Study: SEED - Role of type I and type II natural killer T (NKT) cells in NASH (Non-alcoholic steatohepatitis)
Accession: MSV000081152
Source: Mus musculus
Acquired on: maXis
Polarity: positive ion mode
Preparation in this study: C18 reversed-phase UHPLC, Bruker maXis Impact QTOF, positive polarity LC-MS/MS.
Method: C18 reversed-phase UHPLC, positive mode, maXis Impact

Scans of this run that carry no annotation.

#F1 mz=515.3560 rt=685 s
> 515.355: 100%
> 158.964: 27%
> 107.965: 14%
> 226.950: 14%
> 90.976: 9%
> 176.065: 9%
> 469.317: 6%
> 242.922: 5%
> 175.036: 5%
> 243.945: 4%

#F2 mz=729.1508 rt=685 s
> 725.487: 100%
> 727.470: 88%
> 706.151: 84%
> 706.486: 75%
> 706.820: 66%
> 725.816: 49%
> 726.153: 49%
> 707.157: 23%
> 226.952: 17%
> 726.487: 13%
> 727.415: 11%
> 707.487: 11%
> 725.156: 9%
> 726.829: 6%
> 158.964: 6%
> 698.454: 5%
> 704.968: 4%
> 706.078: 4%

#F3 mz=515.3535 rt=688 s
> 515.356: 100%
> 158.966: 19%
> 226.951: 14%
> 90.976: 12%
> 175.034: 11%
> 107.967: 11%
> 176.066: 6%
> 469.326: 6%
> 513.343: 5%

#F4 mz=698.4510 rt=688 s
> 226.952: 100%
> 698.453: 53%
> 158.963: 16%
> 362.927: 13%
> 389.251: 12%
> 117.092: 11%
> 447.291: 8%
> 525.354: 6%
> 203.128: 6%
> 505.334: 6%
> 496.334: 5%
> 409.266: 5%
> 438.286: 5%
> 115.075: 5%
> 294.940: 5%
> 695.792: 5%
> 679.462: 5%
> 676.446: 5%

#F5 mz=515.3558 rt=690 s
> 515.357: 100%
> 158.965: 17%
> 226.951: 12%
> 90.976: 12%
> 243.945: 8%
> 175.035: 8%
> 107.968: 7%
> 176.065: 6%
> 175.952: 5%
> 469.319: 4%
> 513.407: 4%

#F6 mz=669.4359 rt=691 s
> 669.432: 100%
> 226.952: 78%
> 158.965: 38%
> 667.112: 24%
> 666.766: 23%
> 667.451: 18%
> 90.976: 11%
> 667.776: 10%
> 203.130: 9%
> 311.294: 8%
> 646.919: 8%
> 362.927: 7%
> 646.436: 6%

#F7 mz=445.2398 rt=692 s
> 445.242: 100%
> 399.235: 19%
> 443.328: 16%
> 90.976: 11%
> 158.967: 10%
> 107.967: 7%
> 176.067: 5%
> 400.246: 5%
> 342.194: 5%

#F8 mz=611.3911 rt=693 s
> 611.388: 100%
> 200.951: 14%
> 158.965: 11%
> 87.044: 9%
> 226.952: 6%
> 588.879: 5%

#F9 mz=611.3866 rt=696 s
> 611.388: 100%
> 200.951: 14%
> 226.952: 11%
> 87.043: 9%
> 90.976: 9%
> 158.963: 8%
> 135.003: 6%
> 588.368: 6%
> 270.980: 5%

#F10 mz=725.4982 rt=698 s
> 725.497: 100%
> 706.153: 13%
> 87.045: 10%
> 438.294: 7%
> 706.481: 6%
> 496.331: 6%
> 175.132: 6%
> 409.268: 6%
> 467.313: 6%
> 706.814: 6%
> 621.424: 5%
> 117.090: 5%
> 505.336: 5%
> 563.371: 5%
> 380.249: 5%
> 525.357: 4%
> 409.769: 4%
> 447.298: 4%

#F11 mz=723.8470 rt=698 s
> 438.290: 100%
> 706.482: 97%
> 389.252: 88%
> 525.349: 88%
> 438.789: 83%
> 409.276: 79%
> 496.328: 74%
> 233.176: 71%
> 706.161: 71%
> 158.963: 71%
> 496.834: 67%
> 554.882: 66%
> 505.331: 65%
> 525.846: 64%
> 563.380: 64%
> 351.226: 64%
> 447.297: 64%
> 226.949: 61%

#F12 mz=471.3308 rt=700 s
> 471.328: 100%
> 469.385: 6%
> 135.002: 4%

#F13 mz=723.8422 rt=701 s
> 447.292: 100%
> 505.339: 68%
> 467.309: 62%
> 87.045: 51%
> 438.788: 48%
> 389.254: 47%
> 226.953: 47%
> 438.291: 47%
> 563.374: 44%
> 467.811: 44%
> 679.459: 44%
> 525.352: 41%
> 117.090: 41%
> 496.334: 41%
> 554.368: 38%
> 380.250: 36%
> 313.198: 35%
> 157.123: 33%

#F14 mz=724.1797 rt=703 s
> 447.290: 100%
> 438.291: 82%
> 467.314: 81%
> 525.349: 73%
> 389.253: 72%
> 505.334: 70%
> 496.326: 69%
> 679.461: 68%
> 409.269: 65%
> 563.379: 63%
> 175.134: 57%
> 186.125: 55%
> 87.045: 47%
> 226.951: 47%
> 380.249: 45%
> 621.420: 44%
> 351.227: 41%
> 438.795: 41%

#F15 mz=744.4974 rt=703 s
> 744.497: 100%
> 725.834: 26%
> 725.496: 24%
> 87.044: 19%
> 726.165: 18%
> 203.130: 8%
> 226.953: 6%
> 158.964: 5%
> 200.122: 4%
> 417.248: 4%
> 726.512: 4%
> 729.152: 4%
> 741.484: 4%
> 157.121: 4%
> 261.172: 3%
> 728.826: 3%
> 399.234: 3%
> 319.214: 3%

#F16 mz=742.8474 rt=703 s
> 87.044: 100%
> 725.500: 81%
> 226.954: 50%
> 725.853: 48%
> 203.130: 34%
> 724.829: 32%
> 726.168: 32%
> 200.124: 28%
> 740.174: 28%
> 729.166: 26%
> 728.820: 24%
> 229.144: 24%
> 341.199: 21%
> 417.251: 21%
> 725.149: 21%
> 729.501: 19%
> 233.178: 18%
> 158.966: 17%

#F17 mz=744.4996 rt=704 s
> 744.498: 100%
> 725.833: 28%
> 725.496: 22%
> 726.168: 17%
> 87.043: 15%
> 200.123: 8%
> 203.128: 7%
> 226.952: 6%
> 724.813: 6%
> 728.831: 5%
> 742.992: 4%
> 423.265: 4%
> 158.964: 4%
> 261.174: 4%
> 742.498: 4%
> 726.844: 3%
> 726.501: 3%
> 713.479: 3%

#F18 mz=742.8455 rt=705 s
> 725.491: 100%
> 87.044: 83%
> 725.837: 50%
> 200.123: 43%
> 203.130: 39%
> 726.172: 39%
> 729.151: 35%
> 226.953: 33%
> 475.289: 33%
> 417.237: 29%
> 729.498: 27%
> 740.512: 24%
> 724.812: 24%
> 175.130: 22%
> 200.954: 22%
> 597.386: 22%
> 728.842: 20%
> 90.975: 19%

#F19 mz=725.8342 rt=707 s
> 725.834: 100%
> 438.287: 7%
> 409.269: 6%
> 467.310: 5%
> 447.295: 5%
> 525.354: 4%
> 380.244: 4%
> 389.253: 4%
> 117.091: 3%
> 563.379: 3%
> 87.044: 3%
> 438.794: 3%
> 409.772: 3%
> 496.329: 3%
> 157.104: 3%
> 621.420: 3%
> 554.375: 3%
> 467.808: 3%

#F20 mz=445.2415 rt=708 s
> 445.242: 100%
> 399.236: 23%
> 443.336: 20%
> 158.964: 13%
> 90.976: 11%
> 443.294: 9%
> 175.036: 8%
> 107.968: 8%
> 341.192: 7%
> 176.066: 5%

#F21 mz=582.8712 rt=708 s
> 582.867: 100%
> 226.952: 67%
> 158.965: 53%
> 243.944: 39%
> 90.977: 28%
> 242.925: 24%
> 176.067: 17%
> 87.042: 15%
> 175.037: 14%
> 107.966: 14%
> 581.254: 12%

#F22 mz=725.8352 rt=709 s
> 725.835: 100%
> 380.246: 5%
> 467.311: 5%
> 409.267: 5%
> 117.092: 4%
> 554.370: 4%
> 389.253: 4%
> 496.332: 4%
> 621.418: 4%
> 438.288: 3%
> 505.334: 3%
> 438.793: 3%
> 467.814: 3%
> 563.374: 3%
> 525.353: 2%
> 87.044: 2%
> 447.294: 2%
> 496.835: 2%

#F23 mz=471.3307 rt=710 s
> 471.330: 100%
> 469.382: 5%
> 134.022: 5%
> 132.992: 5%

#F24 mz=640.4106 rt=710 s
> 640.413: 100%
> 226.952: 15%
> 162.999: 12%
> 158.965: 11%
> 298.975: 9%
> 87.045: 8%
> 637.422: 8%
> 90.976: 7%

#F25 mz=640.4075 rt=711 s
> 640.409: 100%
> 230.988: 10%
> 226.957: 10%
> 637.422: 7%
> 162.997: 6%
> 298.973: 6%
> 90.979: 5%
> 311.289: 5%
> 87.044: 5%
> 158.964: 5%

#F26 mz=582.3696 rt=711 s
> 582.370: 100%
> 226.952: 26%
> 158.964: 25%
> 176.067: 13%
> 90.976: 13%
> 243.944: 9%
> 175.036: 9%
> 242.924: 8%
> 87.045: 7%

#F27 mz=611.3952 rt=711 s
> 611.389: 100%
> 87.045: 13%
> 158.965: 13%
> 200.951: 10%
> 226.952: 9%
> 588.391: 8%
> 609.424: 8%
> 588.890: 7%
> 282.287: 6%
> 310.311: 6%
> 135.004: 5%

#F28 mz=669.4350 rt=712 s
> 669.430: 100%
> 226.952: 47%
> 667.108: 30%
> 158.964: 30%
> 666.774: 28%
> 90.975: 17%
> 667.445: 15%
> 87.046: 15%
> 667.779: 13%
> 311.294: 8%
> 666.451: 5%
> 162.996: 5%
> 362.923: 5%

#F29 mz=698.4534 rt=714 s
> 226.952: 100%
> 698.454: 76%
> 158.965: 31%
> 362.928: 15%
> 90.977: 9%
> 87.045: 7%
> 294.940: 6%
> 227.957: 5%
> 695.469: 4%

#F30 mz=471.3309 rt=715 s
> 471.329: 100%
> 135.003: 5%
> 132.989: 5%
